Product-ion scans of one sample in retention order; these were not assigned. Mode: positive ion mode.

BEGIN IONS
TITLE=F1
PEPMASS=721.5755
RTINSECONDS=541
699.5933 20
699.4924 15
647.4581 100
601.5132 4
580.5399 3
579.5352 4
441.2944 3
397.2737 3
59.0623 2
END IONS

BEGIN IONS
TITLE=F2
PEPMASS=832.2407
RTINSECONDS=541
832.2384 82
721.5744 53
721.4966 100
699.6000 19
699.4944 14
647.4575 85
601.5185 4
580.5452 4
451.2235 3
397.2751 5
355.0702 21
299.0620 7
239.0948 4
184.0723 4
END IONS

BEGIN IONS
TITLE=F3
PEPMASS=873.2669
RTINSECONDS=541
873.2697 24
832.7219 8
832.6758 4
832.5837 25
832.5128 9
832.2360 100
721.5756 26
721.4903 34
699.5995 7
699.4894 6
647.4617 39
429.0895 3
355.0708 18
299.0620 7
END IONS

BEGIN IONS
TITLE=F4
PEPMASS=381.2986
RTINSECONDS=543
381.2990 5
269.2261 36
252.1887 4
205.0168 4
199.1494 4
184.9644 5
173.1335 4
157.1039 4
149.0234 28
145.0988 4
133.1014 4
103.1311 41
102.1275 100
60.0830 5
END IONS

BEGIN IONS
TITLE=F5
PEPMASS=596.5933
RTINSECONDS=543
596.5978 100
579.5679 7
381.2956 11
381.2728 12
381.2298 11
311.2905 12
269.2264 49
268.9727 7
239.1721 8
213.1609 7
205.0074 15
189.1655 7
184.9632 9
149.0222 33
END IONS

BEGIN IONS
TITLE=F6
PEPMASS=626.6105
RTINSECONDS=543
626.6077 49
596.6033 100
579.5771 5
547.5585 5
381.2955 12
381.2639 7
312.3259 10
311.2916 7
280.1750 5
269.2262 23
269.1426 4
189.1591 6
157.0992 4
149.0214 8
END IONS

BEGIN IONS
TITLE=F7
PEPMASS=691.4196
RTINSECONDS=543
691.4218 26
666.6066 92
626.6152 26
626.5406 2
596.5955 26
579.5669 3
551.5010 4
413.2644 100
403.2411 3
381.2879 4
369.3513 4
311.2905 3
301.1406 42
269.2257 3
END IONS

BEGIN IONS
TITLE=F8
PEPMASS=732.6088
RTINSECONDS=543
691.6333 3
691.5885 3
691.4756 13
691.4261 24
666.6039 55
626.6113 12
626.5285 3
596.5977 11
596.5728 3
413.2661 100
403.2356 4
347.1798 3
301.1400 37
184.0729 6
END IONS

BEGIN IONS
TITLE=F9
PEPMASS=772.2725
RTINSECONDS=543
732.8346 7
732.6942 8
732.6255 12
732.5862 13
732.5505 19
691.6226 8
691.4846 12
691.4192 25
666.6042 58
626.6166 18
596.5981 10
413.2679 100
301.1423 32
184.0706 10
END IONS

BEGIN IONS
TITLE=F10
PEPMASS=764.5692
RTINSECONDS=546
764.5665 100
725.6426 20
725.5412 9
684.6161 45
623.5070 14
579.5350 28
551.5049 8
523.4762 7
467.4082 16
439.3734 8
411.3484 13
383.3175 6
366.2603 4
184.0747 5
END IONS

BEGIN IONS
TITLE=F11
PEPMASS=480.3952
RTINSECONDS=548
480.3966 81
463.3922 6
462.2430 16
420.1801 3
390.9870 3
299.0589 3
223.0664 2
167.9914 39
90.1126 3
89.1159 41
89.0720 3
88.1128 100
59.0605 3
END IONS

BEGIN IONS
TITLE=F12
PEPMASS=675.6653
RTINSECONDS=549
675.6661 14
658.6396 8
642.8840 7
642.6685 12
642.4777 17
642.3003 14
642.0895 16
641.9188 2
641.6907 10
640.6282 100
638.5915 6
360.3515 63
281.2842 4
END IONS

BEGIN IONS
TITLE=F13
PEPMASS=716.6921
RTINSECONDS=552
716.6923 100
696.5956 70
640.6302 2
581.5411 2
59.0628 29
END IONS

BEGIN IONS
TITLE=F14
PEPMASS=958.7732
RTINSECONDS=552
958.7748 35
716.6924 19
696.5919 4
680.6206 100
301.1407 30
END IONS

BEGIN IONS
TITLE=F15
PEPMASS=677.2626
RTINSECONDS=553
664.6517 6
660.6466 4
642.6343 100
641.6323 27
640.6254 7
639.6242 4
638.6196 3
362.3593 11
361.3561 18
360.3527 10
END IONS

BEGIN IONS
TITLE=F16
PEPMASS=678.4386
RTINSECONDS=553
661.6448 2
643.6381 100
642.6370 54
641.6330 10
363.3618 3
362.3589 10
361.3564 11
360.3525 5
END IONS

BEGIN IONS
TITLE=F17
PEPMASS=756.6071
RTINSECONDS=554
756.6069 69
745.7415 2
696.5837 19
681.6243 100
355.2522 9
337.2422 3
END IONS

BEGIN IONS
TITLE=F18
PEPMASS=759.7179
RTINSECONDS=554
756.6063 100
696.5831 40
681.6238 80
640.6263 4
373.2626 6
355.2509 22
337.2424 3
102.1280 2
102.0912 3
END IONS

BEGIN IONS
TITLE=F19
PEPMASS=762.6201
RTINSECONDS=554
762.6140 94
759.7303 5
759.5883 11
756.6096 52
702.6034 6
696.5862 20
681.6245 40
680.6212 100
640.6265 4
355.2516 7
343.2579 2
184.0733 12
END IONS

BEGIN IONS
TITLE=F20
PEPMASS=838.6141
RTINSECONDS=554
838.6119 26
778.5859 26
762.6149 69
759.5850 4
756.6017 25
702.6038 5
696.5851 8
681.6268 15
680.6205 100
653.5412 3
419.2436 3
343.2612 2
184.0728 8
END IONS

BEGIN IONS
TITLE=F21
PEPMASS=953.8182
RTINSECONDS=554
953.8123 24
838.6114 22
778.5907 39
762.6091 39
756.6075 13
696.5847 5
681.6224 9
680.6203 56
675.6652 76
640.6277 100
360.3497 7
279.1584 55
205.0849 9
149.0231 7
END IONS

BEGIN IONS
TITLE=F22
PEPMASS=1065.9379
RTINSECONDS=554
1065.9381 17
953.8185 7
838.6142 5
778.5923 10
762.6138 10
756.6119 4
680.6161 15
675.6662 41
640.6290 100
391.2836 35
360.3511 6
279.1588 23
205.0855 6
149.0222 9
END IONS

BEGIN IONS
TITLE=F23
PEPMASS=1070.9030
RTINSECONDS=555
1070.8976 67
1065.9409 21
953.8174 8
838.6077 7
778.5933 8
762.6193 8
680.6213 64
675.6642 41
640.6265 100
413.2657 61
391.2825 43
360.3489 5
279.1581 12
149.0225 5
END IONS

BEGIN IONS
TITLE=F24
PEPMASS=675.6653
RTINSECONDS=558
675.6664 14
658.6366 2
640.6282 100
360.3524 19
END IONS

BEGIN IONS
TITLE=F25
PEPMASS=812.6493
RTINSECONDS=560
812.6470 37
795.6271 3
680.6210 100
663.4545 2
627.5341 10
197.0804 3
END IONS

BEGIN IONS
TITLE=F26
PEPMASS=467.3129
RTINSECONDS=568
380.2311 6
352.3860 3
352.3602 100
352.3177 5
352.2690 13
352.2471 15
352.2246 6
352.2052 6
257.2427 3
203.1237 6
197.0891 4
197.0756 10
131.0836 3
59.0608 5
END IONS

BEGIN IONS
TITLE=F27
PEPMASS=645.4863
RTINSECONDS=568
645.4938 11
603.6121 2
603.5339 100
603.4456 14
467.3050 5
467.2710 4
352.3552 20
352.2435 10
265.2536 4
237.1069 2
197.0821 11
177.1718 2
149.1339 3
END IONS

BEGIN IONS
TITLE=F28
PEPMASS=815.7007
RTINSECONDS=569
812.6537 100
798.6331 6
795.6303 47
777.6231 6
763.6085 3
627.5338 4
603.5383 3
251.1307 2
237.1125 4
231.1015 2
199.0841 2
198.0832 4
197.0804 44
149.1309 3
END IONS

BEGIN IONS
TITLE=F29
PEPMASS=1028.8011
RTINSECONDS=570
1028.8027 100
882.7480 18
882.5171 3
833.8097 1
833.6974 1
833.5845 40
815.7850 1
815.6782 9
815.5690 1
815.5335 1
812.6527 5
795.6276 2
697.5115 2
184.0730 8
END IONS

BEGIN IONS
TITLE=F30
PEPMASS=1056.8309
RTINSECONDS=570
1056.8357 100
1028.8048 61
882.7349 2
833.5836 11
815.6751 2
184.0726 9
END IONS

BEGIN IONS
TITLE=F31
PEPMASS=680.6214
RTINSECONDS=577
680.6187 100
663.4555 20
607.3853 4
551.3270 4
495.2701 3
492.4282 3
492.3990 10
492.1775 1
478.3867 48
419.2363 3
413.2653 50
391.2811 5
301.1330 1
149.0241 2
END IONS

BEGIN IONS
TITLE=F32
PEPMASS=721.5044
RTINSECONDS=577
694.5408 19
680.6164 50
680.4943 3
663.4542 9
607.3927 2
580.5395 4
579.5360 100
551.3339 2
478.3910 8
413.2664 9
59.0624 3
END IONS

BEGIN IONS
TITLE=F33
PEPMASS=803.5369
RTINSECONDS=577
803.5367 39
743.4493 2
721.6967 2
721.4884 74
694.5390 7
680.6209 17
663.4501 4
580.5442 4
579.5325 40
478.3935 3
451.2198 2
413.2662 100
END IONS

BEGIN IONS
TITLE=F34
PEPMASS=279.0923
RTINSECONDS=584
205.0853 17
150.0080 2
149.8225 7
149.0231 100
121.0287 14
57.0722 3
END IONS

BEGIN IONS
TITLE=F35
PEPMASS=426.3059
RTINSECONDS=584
426.3055 32
409.2800 21
380.3869 5
380.2753 55
380.2357 4
366.3641 4
366.2662 100
366.1694 4
279.1572 8
279.0932 14
205.0853 6
159.1003 5
149.0220 23
101.0613 12
END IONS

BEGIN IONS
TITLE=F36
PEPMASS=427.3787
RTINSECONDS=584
409.2809 23
385.1659 4
380.2885 13
380.2711 21
366.2653 100
366.1951 4
279.0927 7
218.1519 5
203.1275 6
195.1178 4
159.0657 4
149.0209 7
101.0583 4
88.1088 4
END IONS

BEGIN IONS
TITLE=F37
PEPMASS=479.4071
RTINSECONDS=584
427.3368 2
427.3126 4
426.3073 11
426.2571 3
409.2770 5
380.2822 9
366.2643 21
203.1289 4
89.1158 24
89.0737 2
88.1128 100
END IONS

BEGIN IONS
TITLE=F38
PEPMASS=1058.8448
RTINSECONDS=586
1058.8499 100
890.8716 1
890.7266 10
778.6641 10
761.6627 1
761.6259 2
743.6238 10
740.6777 3
623.5001 1
545.4639 1
507.3369 1
491.3578 1
491.3337 2
184.0720 8
END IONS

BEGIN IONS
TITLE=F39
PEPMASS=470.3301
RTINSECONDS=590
470.3311 47
453.3068 17
383.3292 100
383.2815 2
383.2293 6
383.1467 3
301.1409 80
233.1760 3
203.1283 2
175.1315 4
87.0440 3
59.0506 3
END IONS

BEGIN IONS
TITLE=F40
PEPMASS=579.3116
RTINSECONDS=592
500.3774 4
413.2644 9
301.1404 100
END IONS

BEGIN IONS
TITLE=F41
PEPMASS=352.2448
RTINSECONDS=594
352.2416 13
173.1147 2
115.0754 3
87.0456 3
74.0968 100
59.0615 2
59.0521 3
END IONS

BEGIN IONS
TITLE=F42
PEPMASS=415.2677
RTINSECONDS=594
415.2711 65
352.3603 100
352.3120 9
352.2876 4
352.2643 8
352.2482 31
352.2178 12
352.1949 19
335.2352 14
302.1375 6
175.1368 6
119.0838 34
88.1179 4
59.0619 4
END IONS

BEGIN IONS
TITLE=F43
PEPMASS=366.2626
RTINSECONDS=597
366.2653 14
301.1429 50
88.1131 100
END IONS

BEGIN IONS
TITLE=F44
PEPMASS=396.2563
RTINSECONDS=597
396.2545 23
379.2517 2
366.2628 100
366.2168 3
301.1419 83
279.0955 11
219.0578 4
118.1253 4
101.0606 8
88.1142 5
59.0621 2
END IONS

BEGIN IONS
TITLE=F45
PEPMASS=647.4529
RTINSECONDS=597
647.4613 51
441.2944 3
396.3484 3
396.2859 5
396.2599 24
396.2229 3
379.2337 2
366.2648 100
366.2183 3
366.1396 7
301.1421 92
279.1085 5
279.0911 11
219.0574 6
END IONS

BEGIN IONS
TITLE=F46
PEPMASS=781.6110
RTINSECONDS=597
781.6068 62
746.6379 8
743.4702 8
647.6738 15
647.6368 15
647.5770 23
647.4849 33
647.4543 63
510.4503 8
396.2895 7
396.2531 26
366.2664 100
301.1440 86
197.0821 12
END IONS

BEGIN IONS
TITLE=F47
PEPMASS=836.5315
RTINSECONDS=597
781.7465 50
781.7139 33
781.6246 61
781.5876 23
781.5356 15
651.5353 92
647.6592 31
647.4890 17
647.4539 76
510.4552 14
396.2659 26
366.2645 100
301.1438 71
197.0779 17
END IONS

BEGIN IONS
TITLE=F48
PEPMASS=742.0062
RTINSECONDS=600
742.0071 100
699.6691 10
699.5955 4
699.4930 77
659.9329 9
627.5345 3
601.5206 18
579.5369 15
577.8511 22
END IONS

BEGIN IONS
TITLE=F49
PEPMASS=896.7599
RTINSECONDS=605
896.7695 100
879.7417 8
794.7208 46
794.5707 4
625.5192 4
623.5009 6
599.5002 6
579.5342 12
575.5067 6
551.5023 7
549.4875 14
523.4734 11
521.4568 10
495.4403 3
END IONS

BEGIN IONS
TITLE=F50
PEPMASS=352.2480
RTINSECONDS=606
352.2456 11
115.0750 5
101.0596 3
87.0463 3
74.0975 100
59.0620 4
59.0498 5
END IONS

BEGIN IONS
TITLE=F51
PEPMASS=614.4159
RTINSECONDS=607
614.4197 14
597.3683 2
579.5527 4
579.5266 5
442.3352 22
442.2520 3
425.3090 21
366.2643 100
352.3578 12
352.2382 3
336.1273 3
279.0926 7
233.1812 4
175.1325 5
END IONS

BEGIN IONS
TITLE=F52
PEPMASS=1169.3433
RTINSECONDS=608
1169.3405 36
1129.3180 4
1128.8816 8
1128.6528 3
1128.3065 100
926.3210 15
925.9009 3
925.8290 5
925.7315 57
920.7672 29
891.2513 12
429.0867 8
355.0714 6
299.0589 3
END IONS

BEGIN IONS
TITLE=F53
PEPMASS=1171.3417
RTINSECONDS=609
1171.3475 73
1169.6986 5
1169.3496 95
1128.8671 7
1128.8336 7
1128.6859 6
1128.3212 100
926.3316 13
925.8836 5
925.7333 69
920.7716 32
891.2527 33
575.5004 5
429.0899 8
END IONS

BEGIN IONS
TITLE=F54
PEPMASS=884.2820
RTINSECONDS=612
884.2853 28
872.7734 100
855.7462 10
612.8854 3
611.8792 3
601.5197 4
599.4999 27
581.8344 2
580.8292 5
579.8198 6
577.5177 6
575.5034 32
573.4873 8
END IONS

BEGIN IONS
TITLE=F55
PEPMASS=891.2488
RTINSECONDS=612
891.2476 70
884.7792 9
884.2797 74
872.7736 100
855.7431 8
612.8846 7
611.8821 9
601.5201 3
599.5042 15
581.8367 6
580.8312 13
579.8233 18
575.5076 23
573.4953 4
END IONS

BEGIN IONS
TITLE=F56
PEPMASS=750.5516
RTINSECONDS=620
733.7432 12
361.2632 9
324.3228 100
324.2206 36
324.1990 10
307.2214 15
306.2077 13
289.1994 26
279.1585 26
276.1944 15
276.1794 11
234.1845 64
149.0256 22
88.1137 59
END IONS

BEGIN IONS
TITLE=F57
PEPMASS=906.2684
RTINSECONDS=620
898.7878 100
881.7574 8
848.7667 22
625.5160 18
599.5033 7
577.5189 33
575.5023 9
551.5015 11
549.4893 2
313.2701 3
287.2369 2
END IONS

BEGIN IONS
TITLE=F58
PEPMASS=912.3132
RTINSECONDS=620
912.3148 100
906.7552 5
906.3223 12
898.7880 32
881.7611 3
848.7678 7
625.5174 4
612.8854 6
611.8787 9
610.8716 10
609.8661 14
608.8580 16
607.8525 15
577.5163 7
END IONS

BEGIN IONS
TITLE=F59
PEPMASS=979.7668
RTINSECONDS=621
979.7711 100
973.4012 21
972.8024 20
972.7085 2
954.3452 9
953.7527 39
948.8051 29
922.3020 12
912.3109 21
898.7977 3
651.5310 3
627.5370 4
608.8574 3
603.5368 3
END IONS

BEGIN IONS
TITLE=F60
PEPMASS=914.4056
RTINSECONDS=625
911.4135 4
900.8028 27
883.7638 3
879.7440 6
874.7906 4
614.8901 3
613.8898 23
612.8835 49
611.8770 82
610.8715 100
609.8643 92
608.8591 11
603.5371 5
601.5215 9
END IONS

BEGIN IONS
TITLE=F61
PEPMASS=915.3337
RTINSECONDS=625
915.3317 100
912.4121 3
614.8953 4
613.8912 23
612.8838 51
611.8780 77
610.8721 77
609.8673 18
608.8624 2
END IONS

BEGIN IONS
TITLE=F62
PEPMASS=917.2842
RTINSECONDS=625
915.3362 5
914.4205 4
614.8962 16
613.8905 72
612.8846 100
611.8797 32
610.8734 8
END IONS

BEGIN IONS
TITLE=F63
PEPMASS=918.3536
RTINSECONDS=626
918.3503 70
915.4250 4
615.8938 6
615.5198 5
614.8976 30
613.8905 100
612.8851 41
611.9019 6
END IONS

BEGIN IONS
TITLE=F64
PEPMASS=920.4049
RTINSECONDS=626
918.3323 11
917.3994 4
616.9016 6
615.8975 92
614.8951 99
613.8906 100
612.8845 15
END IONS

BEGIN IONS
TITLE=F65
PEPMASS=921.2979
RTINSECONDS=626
921.2977 100
918.3563 1
633.8560 1
632.8538 1
616.9009 9
615.8984 22
614.8946 16
613.8919 6
612.8854 1
611.8781 1
END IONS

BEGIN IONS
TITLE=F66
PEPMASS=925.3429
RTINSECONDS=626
921.2961 7
908.7783 11
907.7747 10
652.5365 11
651.5359 19
624.5048 13
623.5034 24
580.5375 55
579.5349 100
341.3038 3
313.2730 2
311.2344 6
293.2253 3
END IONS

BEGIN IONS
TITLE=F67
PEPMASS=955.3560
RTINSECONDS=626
955.3557 36
925.8069 72
925.3159 100
924.7944 10
908.7836 5
652.5396 6
651.5330 3
624.5068 8
623.5045 4
580.5387 29
579.5352 21
59.0629 3
END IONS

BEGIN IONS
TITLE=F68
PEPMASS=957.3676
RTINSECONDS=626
957.3682 100
955.7748 42
955.3535 28
925.8069 33
925.3171 41
924.8076 4
908.7691 2
652.5431 3
651.5287 1
624.5051 3
623.5010 2
580.5413 8
579.5328 6
59.0633 8
END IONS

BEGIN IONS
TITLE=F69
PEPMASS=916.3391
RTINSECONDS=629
916.3389 100
913.4182 1
614.8943 2
613.8915 15
612.8861 37
611.8792 40
610.8740 5
END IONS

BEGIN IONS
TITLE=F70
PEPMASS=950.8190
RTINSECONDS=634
950.8150 17
905.7596 100
891.8098 4
876.8067 3
646.9442 9
645.9470 6
614.8944 3
613.8877 3
605.5439 5
END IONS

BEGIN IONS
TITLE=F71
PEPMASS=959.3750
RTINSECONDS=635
959.3831 26
951.4138 72
950.8198 34
950.7241 4
950.4084 12
905.7587 100
891.8052 4
646.9484 24
645.9465 20
614.8975 11
613.8975 11
605.5500 9
END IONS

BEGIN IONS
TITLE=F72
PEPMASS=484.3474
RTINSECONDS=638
484.3469 35
467.3323 24
369.3526 100
369.2809 12
369.2597 12
369.2283 13
352.2541 10
303.1747 10
303.1487 91
301.1442 15
161.1334 26
159.1086 11
147.1160 20
101.0610 21
END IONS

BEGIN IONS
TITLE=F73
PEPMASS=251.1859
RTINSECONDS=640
251.1836 60
233.1107 21
205.1243 11
203.9466 6
177.0557 35
175.1389 18
149.0567 24
149.0220 100
148.8251 7
121.0299 23
104.9896 6
102.1264 7
59.0743 6
59.0519 52
END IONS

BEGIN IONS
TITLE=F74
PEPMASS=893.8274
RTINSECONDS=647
893.8216 50
878.8167 100
876.7226 5
858.7176 7
846.6750 9
607.5656 2
605.5505 50
579.5339 52
577.5177 59
551.5049 3
END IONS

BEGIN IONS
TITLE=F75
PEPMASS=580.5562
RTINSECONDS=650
578.6953 6
577.6954 6
302.1430 29
301.1405 100
254.2552 6
253.2515 19
END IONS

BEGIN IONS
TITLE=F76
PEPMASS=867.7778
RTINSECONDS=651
865.0555 6
582.6776 3
582.4821 5
582.2993 10
582.1229 7
581.9263 10
581.5300 4
580.5364 100
579.5328 93
578.6931 5
577.6902 2
327.2895 2
254.2560 4
253.2520 6
END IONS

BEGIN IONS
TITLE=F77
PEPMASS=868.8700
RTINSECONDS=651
866.0580 2
581.5399 71
580.5378 100
579.5341 46
253.2529 2
END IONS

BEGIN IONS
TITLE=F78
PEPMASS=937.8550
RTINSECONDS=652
887.7479 100
871.7707 4
581.5414 2
579.5333 6
89.0713 3
88.1127 15
END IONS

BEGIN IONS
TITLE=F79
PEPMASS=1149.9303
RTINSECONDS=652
1149.9305 34
950.9084 51
950.7536 6
937.8882 55
887.7501 12
871.7759 100
579.5367 3
301.1407 5
END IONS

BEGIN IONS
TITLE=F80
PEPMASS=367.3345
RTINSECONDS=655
367.3380 21
322.3108 3
89.1161 38
88.1131 100
END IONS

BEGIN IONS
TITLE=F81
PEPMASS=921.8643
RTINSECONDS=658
921.8633 100
906.8470 92
633.5808 13
607.5661 14
605.5453 51
579.5339 14
577.5208 4
59.0623 4
END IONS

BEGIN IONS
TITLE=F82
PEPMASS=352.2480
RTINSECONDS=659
352.2458 19
115.0749 2
87.0447 2
74.0979 100
END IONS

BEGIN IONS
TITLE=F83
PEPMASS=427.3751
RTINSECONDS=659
410.2730 4
352.3580 100
352.2815 6
352.2452 45
341.1252 2
335.2029 3
203.1257 15
175.1410 3
149.0203 4
121.0977 2
62.9848 2
END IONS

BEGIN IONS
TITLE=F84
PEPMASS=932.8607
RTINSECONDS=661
932.8644 47
911.8056 100
885.7870 39
880.8292 5
659.5945 3
633.5791 7
631.5656 5
605.5484 4
603.5317 4
END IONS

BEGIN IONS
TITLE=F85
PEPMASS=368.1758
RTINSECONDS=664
351.2401 16
101.0610 10
90.1200 6
89.1162 43
88.1125 100
87.0432 2
59.0522 3
END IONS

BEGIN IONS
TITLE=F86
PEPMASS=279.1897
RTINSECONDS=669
205.0855 14
150.0079 2
149.8221 6
149.0231 100
121.0287 13
57.0724 3
END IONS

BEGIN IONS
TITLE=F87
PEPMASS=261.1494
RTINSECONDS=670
244.1163 41
243.1137 47
242.9725 88
219.0718 40
201.0776 37
195.0171 50
178.0489 90
178.0116 40
177.0433 58
177.0102 100
159.0132 54
158.0100 53
140.0000 44
98.9747 49
END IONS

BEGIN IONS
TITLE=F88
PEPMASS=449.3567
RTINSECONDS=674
442.3384 35
425.3118 32
384.3355 5
367.2685 5
302.1453 3
301.1397 2
233.1735 3
175.1329 2
59.0624 100
END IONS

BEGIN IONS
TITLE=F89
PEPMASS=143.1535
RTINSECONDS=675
143.1540 100
125.1044 2
125.0631 1
102.0928 3
101.1079 8
85.0659 1
84.0820 6
71.0600 1
60.0471 2
59.0623 16
END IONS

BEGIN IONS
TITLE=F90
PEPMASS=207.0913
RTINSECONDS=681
207.0875 12
197.9922 12
183.9751 100
165.9636 50
160.9573 45
151.0259 32
150.0340 9
150.0236 8
149.0188 11
142.9491 16
124.9382 19
121.9754 21
80.9465 9
62.9817 11
END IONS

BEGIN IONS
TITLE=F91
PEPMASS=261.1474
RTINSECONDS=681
242.9706 41
207.1486 42
207.0143 20
197.9936 15
196.0537 16
183.9738 100
178.0513 19
177.0431 27
177.0017 16
160.9581 34
159.0118 19
158.0115 24
151.0277 22
98.9776 15
END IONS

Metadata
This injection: method: QTOF positive mode; run type: pooled QC
Dataset: Metabolomics Workbench ST000681 - GNPS - Retinal tissue knockout to study efflux of cholesterol (AGCA1/G1 double KO - TY and LysM cre)
Accession: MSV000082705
